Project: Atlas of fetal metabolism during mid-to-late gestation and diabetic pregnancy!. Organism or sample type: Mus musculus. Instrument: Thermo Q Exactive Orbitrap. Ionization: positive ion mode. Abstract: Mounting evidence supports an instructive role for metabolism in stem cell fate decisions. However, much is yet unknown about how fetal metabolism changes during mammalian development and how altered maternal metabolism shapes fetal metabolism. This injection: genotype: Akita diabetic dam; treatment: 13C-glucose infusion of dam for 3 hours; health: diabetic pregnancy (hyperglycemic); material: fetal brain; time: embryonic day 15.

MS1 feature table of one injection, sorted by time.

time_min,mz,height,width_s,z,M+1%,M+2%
0.86,118.0998,5.7e3,38,-,-,-
0.86,208.9335,4.8e3,20,-,-,-
0.86,205.1172,4.7e3,34,-,-,-
0.86,184.9650,4.7e3,54,-,-,-
0.92,294.1315,4.1e3,38,-,-,-
0.92,205.1424,4.0e3,24,-,-,-
0.97,212.1788,1.1e4,27,-,-,-
0.97,191.1267,4.7e3,34,-,-,-
1.03,179.1056,5.4e3,44,-,-,-
1.03,396.9133,5.1e3,65,-,-,-
1.03,234.0385,5.1e3,21,-,-,-
1.03,214.9822,4.8e3,51,-,-,-
1.03,468.3862,4.8e3,27,-,-,-
1.03,78.9559,3.9e3,17,-,-,-
1.09,104.0819,6.9e3,38,-,-,-
1.09,122.0960,5.2e3,34,-,-,-
1.09,278.2097,5.2e3,48,-,-,-
1.09,299.1584,5.0e3,44,-,-,-
1.09,135.1161,4.7e3,31,-,-,-
1.09,150.0905,4.6e3,41,-,-,-
1.09,210.1843,4.6e3,61,-,-,-
1.09,170.0802,3.9e3,27,-,-,-
1.14,216.1946,5.0e3,38,-,-,-
1.31,212.1254,6.9e4,10,-,-,-
1.42,536.1622,2.0e5,18,-,-,-
1.46,391.2823,2.4e5,20,-,-,-
1.46,355.3663,2.4e5,14,-,-,-
1.46,86.7270,2.2e5,23,-,-,-
1.46,87.1749,2.2e5,31,-,-,-
1.46,89.9530,1.9e5,20,-,-,-
1.46,716.5185,1.8e5,26,-,-,-
1.46,84.0603,1.7e5,17,-,-,-
1.51,81.6166,2.3e5,23,-,-,-
1.51,71.0846,2.2e5,11,-,-,-
1.51,81.6177,1.4e5,23,-,-,-
1.51,78.3906,1.4e5,11,-,-,-
1.55,280.1968,2.3e5,26,-,-,-
1.55,327.3350,2.3e5,65,-,-,-
1.55,306.2979,2.3e5,29,-,-,-
1.55,526.4284,2.2e5,23,-,-,-
